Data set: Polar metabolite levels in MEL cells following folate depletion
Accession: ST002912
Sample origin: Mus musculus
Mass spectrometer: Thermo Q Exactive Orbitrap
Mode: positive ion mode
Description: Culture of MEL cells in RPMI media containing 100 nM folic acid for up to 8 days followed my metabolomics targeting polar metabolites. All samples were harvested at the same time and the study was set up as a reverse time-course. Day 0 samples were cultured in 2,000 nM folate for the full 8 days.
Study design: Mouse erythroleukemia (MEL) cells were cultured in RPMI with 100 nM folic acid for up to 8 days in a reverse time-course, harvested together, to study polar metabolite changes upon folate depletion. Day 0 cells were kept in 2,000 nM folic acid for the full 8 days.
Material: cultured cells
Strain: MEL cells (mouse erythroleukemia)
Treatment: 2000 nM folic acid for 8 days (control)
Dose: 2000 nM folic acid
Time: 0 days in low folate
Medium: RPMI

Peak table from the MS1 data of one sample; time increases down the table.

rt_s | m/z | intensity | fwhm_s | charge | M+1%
565 | 147.017 | 6.1e5 | 11 | - | -
565 | 146.980 | 5.8e5 | 25 | - | -
565 | 171.076 | 4.0e5 | 20 | - | -
565 | 848.132 | 3.9e5 | 14 | - | -
565 | 439.551 | 3.3e5 | 7 | - | -
565 | 250.047 | 3.3e5 | 11 | - | -
565 | 130.089 | 3.3e5 | 18 | - | -
565 | 283.067 | 3.1e5 | 16 | - | -
565 | 130.043 | 2.7e5 | 18 | - | -
565 | 385.171 | 2.4e5 | 20 | - | -
565 | 130.000 | 2.1e5 | 11 | - | -
565 | 697.144 | 2.0e5 | 14 | - | -
565 | 193.054 | 1.4e5 | 23 | - | -
565 | 412.089 | 1.3e5 | 9 | - | -
565 | 325.112 | 1.3e5 | 14 | - | -
565 | 344.065 | 1.2e5 | 11 | - | -
565 | 405.118 | 9.7e4 | 7 | - | -
565 | 396.027 | 9.3e4 | 18 | - | -
565 | 345.127 | 9.2e4 | 7 | - | -
565 | 400.254 | 8.4e4 | 7 | - | -
565 | 421.320 | 7.6e4 | 9 | - | -
567 | 147.030 | 5.3e5 | 9 | - | -
567 | 85.028 | 4.2e5 | 16 | - | -
567 | 377.029 | 3.4e5 | 22 | - | -
567 | 351.056 | 3.0e5 | 14 | - | -
567 | 232.042 | 2.5e5 | 18 | - | -
567 | 318.025 | 1.6e5 | 9 | - | -
567 | 440.133 | 1.5e5 | 11 | - | -
567 | 398.016 | 1.4e5 | 14 | - | -
567 | 190.035 | 1.4e5 | 14 | - | -
567 | 381.079 | 1.3e5 | 7 | - | -
567 | 386.092 | 1.0e5 | 7 | - | -
567 | 458.062 | 9.3e4 | 7 | - | -
567 | 536.165 | 8.5e4 | 25 | - | -
567 | 312.014 | 8.2e4 | 7 | - | -
567 | 531.062 | 7.8e4 | 7 | 1 | 22
567 | 276.039 | 6.9e4 | 5 | - | -
569 | 368.082 | 8.3e5 | 16 | 1 | 18
569 | 365.105 | 7.6e5 | 11 | 1 | 14
569 | 393.082 | 9.9e4 | 16 | - | -
570 | 394.078 | 7.4e5 | 10 | 1 | 16
570 | 276.998 | 6.4e5 | 18 | 1 | 11
570 | 111.008 | 5.0e5 | 18 | - | -
570 | 323.144 | 4.5e5 | 11 | 1 | 18
570 | 126.022 | 4.1e5 | 16 | - | -
570 | 743.084 | 2.8e5 | 18 | - | -
570 | 171.016 | 2.7e5 | 9 | - | -
570 | 392.021 | 2.7e5 | 29 | 1 | 26
570 | 442.088 | 2.3e5 | 9 | 1 | 7
570 | 566.041 | 2.3e5 | 16 | - | -
570 | 389.011 | 1.7e5 | 8 | - | -
570 | 97.028 | 1.6e5 | 16 | - | -
570 | 495.100 | 1.4e5 | 9 | - | -
570 | 377.058 | 1.3e5 | 7 | - | -
570 | 353.120 | 1.3e5 | 7 | - | -
570 | 387.070 | 1.3e5 | 8 | - | -
570 | 258.072 | 1.1e5 | 7 | - | -
570 | 350.020 | 1.0e5 | 7 | - | -
570 | 271.032 | 8.7e4 | 8 | - | -
570 | 428.096 | 8.1e4 | 7 | - | -
570 | 350.121 | 7.9e4 | 7 | - | -
570 | 412.041 | 7.8e4 | 9 | - | -
570 | 509.083 | 7.5e4 | 7 | - | -
570 | 405.993 | 7.2e4 | 9 | - | -
570 | 303.061 | 6.8e4 | 7 | - | -
570 | 447.020 | 6.7e4 | 7 | - | -
570 | 549.123 | 6.7e4 | 7 | - | -
570 | 344.206 | 6.3e4 | 7 | - | -
570 | 306.128 | 6.3e4 | 7 | - | -
570 | 424.361 | 5.8e4 | 5 | - | -
571 | 492.113 | 8.0e5 | 15 | - | -
571 | 360.150 | 7.1e5 | 14 | - | -
571 | 373.037 | 4.6e5 | 14 | - | -
571 | 255.058 | 3.5e5 | 10 | - | -
571 | 446.187 | 8.0e4 | 14 | - | -
572 | 233.077 | 8.3e5 | 14 | - | -
572 | 207.060 | 6.2e5 | 41 | - | -
572 | 483.109 | 5.9e5 | 10 | 1 | 16
572 | 379.087 | 5.0e5 | 27 | 1 | 24
572 | 266.087 | 4.1e5 | 9 | - | -
572 | 365.129 | 3.8e5 | 8 | - | -
572 | 201.025 | 3.5e5 | 14 | - | -
572 | 361.171 | 2.9e5 | 8 | 1 | 18
572 | 70.029 | 2.8e5 | 9 | - | -
572 | 553.061 | 2.3e5 | 11 | - | -
572 | 405.143 | 2.2e5 | 11 | - | -
572 | 304.113 | 2.1e5 | 8 | - | -
572 | 191.066 | 2.1e5 | 34 | - | -
572 | 272.043 | 2.0e5 | 17 | - | -
572 | 317.078 | 1.9e5 | 7 | - | -
572 | 115.039 | 1.9e5 | 18 | - | -
572 | 134.045 | 1.8e5 | 9 | - | -
572 | 545.091 | 1.7e5 | 9 | 1 | 46
572 | 89.107 | 1.6e5 | 16 | - | -
572 | 523.071 | 1.5e5 | 11 | 1 | 16
572 | 423.110 | 1.3e5 | 14 | - | -
572 | 335.102 | 1.3e5 | 9 | - | -
572 | 399.033 | 1.3e5 | 7 | - | -
572 | 403.092 | 1.1e5 | 7 | - | -
572 | 509.104 | 9.9e4 | 5 | - | -
572 | 475.176 | 9.3e4 | 9 | - | -
572 | 331.062 | 8.8e4 | 7 | - | -
572 | 419.188 | 8.4e4 | 7 | - | -
572 | 417.009 | 7.8e4 | 7 | - | -
572 | 496.119 | 7.5e4 | 7 | - | -
572 | 395.027 | 7.1e4 | 9 | - | -
572 | 367.070 | 7.0e4 | 5 | - | -
572 | 271.985 | 6.5e4 | 7 | - | -
572 | 278.086 | 6.1e4 | 5 | - | -
572 | 326.096 | 5.7e4 | 5 | - | -
573 | 412.138 | 2.1e5 | 9 | - | -
574 | 222.097 | 4.9e5 | 18 | - | -
574 | 237.006 | 4.6e5 | 16 | - | -
574 | 133.068 | 4.2e5 | 11 | - | -
574 | 231.097 | 2.3e5 | 14 | - | -
574 | 133.019 | 2.3e5 | 11 | - | -
574 | 416.067 | 2.1e5 | 6 | - | -
574 | 374.041 | 2.0e5 | 8 | - | -
574 | 133.072 | 1.5e5 | 9 | - | -
574 | 378.033 | 1.4e5 | 7 | - | -
574 | 347.039 | 1.4e5 | 8 | - | -
574 | 365.012 | 1.4e5 | 9 | - | -
574 | 292.972 | 1.2e5 | 11 | - | -
574 | 177.102 | 1.2e5 | 11 | - | -
574 | 411.033 | 1.2e5 | 9 | - | -
574 | 527.080 | 1.1e5 | 7 | - | -
574 | 176.976 | 1.0e5 | 9 | - | -
574 | 461.016 | 9.9e4 | 14 | - | -
574 | 450.104 | 7.9e4 | 9 | - | -
574 | 368.049 | 7.8e4 | 5 | - | -
574 | 353.071 | 7.1e4 | 5 | - | -
574 | 364.117 | 6.5e4 | 5 | - | -
574 | 286.025 | 5.9e4 | 5 | - | -
575 | 263.087 | 2.8e5 | 11 | - | -
577 | 376.038 | 7.0e5 | 8 | 2 | 32
577 | 113.023 | 5.6e5 | 23 | - | -
577 | 399.012 | 5.4e5 | 18 | 1 | 13
577 | 177.047 | 5.2e5 | 9 | - | -
577 | 85.028 | 3.4e5 | 9 | - | -
577 | 435.019 | 2.9e5 | 16 | - | -
577 | 326.108 | 2.3e5 | 14 | - | -
577 | 375.539 | 2.0e5 | 7 | - | -
577 | 309.112 | 2.0e5 | 3 | - | -
577 | 285.069 | 1.9e5 | 8 | - | -
577 | 308.030 | 1.4e5 | 3 | - | -
577 | 468.047 | 1.0e5 | 7 | - | -
577 | 395.140 | 9.5e4 | 9 | - | -
577 | 297.108 | 9.2e4 | 7 | - | -
577 | 460.060 | 8.8e4 | 9 | - | -
577 | 460.131 | 8.2e4 | 5 | - | -
578 | 430.064 | 1.3e5 | 18 | - | -
578 | 426.046 | 6.8e4 | 14 | - | -
579 | 200.076 | 8.4e5 | 11 | - | -
579 | 255.016 | 7.3e5 | 17 | - | -
579 | 76.020 | 5.7e5 | 14 | - | -
579 | 84.043 | 5.5e5 | 9 | - | -
579 | 551.073 | 5.3e5 | 23 | - | -
579 | 364.056 | 4.4e5 | 7 | 2 | 50
579 | 308.130 | 3.1e5 | 11 | - | -
579 | 288.092 | 3.0e5 | 6 | - | -
579 | 199.180 | 1.6e5 | 14 | - | -
579 | 124.087 | 1.3e5 | 9 | - | -
579 | 300.645 | 1.3e5 | 27 | - | -
579 | 391.193 | 1.2e5 | 14 | - | -
579 | 453.030 | 1.2e5 | 7 | - | -
580 | 300.092 | 1.6e5 | 8 | - | -
580 | 333.175 | 1.4e5 | 8 | - | -
581 | 162.022 | 8.0e5 | 11 | - | -
581 | 425.044 | 7.1e5 | 15 | - | -
581 | 162.076 | 5.5e5 | 16 | - | -
581 | 77.022 | 5.3e5 | 14 | - | -
581 | 482.107 | 4.7e5 | 9 | - | -
581 | 250.093 | 4.3e5 | 8 | - | -
581 | 391.181 | 3.6e5 | 6 | - | -
581 | 245.059 | 3.0e5 | 9 | - | -
581 | 144.065 | 2.8e5 | 20 | - | -
581 | 668.140 | 2.5e5 | 9 | - | -
581 | 406.114 | 2.2e5 | 15 | - | -
581 | 401.150 | 2.1e5 | 14 | - | -
581 | 333.076 | 2.0e5 | 11 | - | -
581 | 312.089 | 1.8e5 | 11 | - | -
581 | 330.998 | 1.7e5 | 9 | - | -
581 | 491.111 | 1.1e5 | 9 | - | -
582 | 291.064 | 4.2e5 | 9 | - | -
582 | 546.202 | 1.5e5 | 17 | - | -
582 | 519.178 | 1.5e5 | 11 | - | -
583 | 291.640 | 7.8e5 | 19 | 2 | 29
583 | 384.114 | 4.7e5 | 8 | - | -
583 | 180.087 | 3.2e5 | 9 | - | -
583 | 290.080 | 2.3e5 | 10 | - | -
583 | 433.203 | 1.4e5 | 11 | - | -
583 | 436.089 | 1.4e5 | 5 | - | -
583 | 370.004 | 1.2e5 | 7 | - | -
583 | 290.123 | 1.0e5 | 16 | - | -
584 | 522.069 | 4.5e5 | 11 | - | -
586 | 508.110 | 5.0e5 | 9 | - | -
586 | 299.100 | 3.9e5 | 14 | - | -
586 | 313.099 | 2.9e5 | 12 | - | -
586 | 309.128 | 1.9e5 | 11 | - | -
587 | 382.074 | 6.0e4 | 7 | - | -
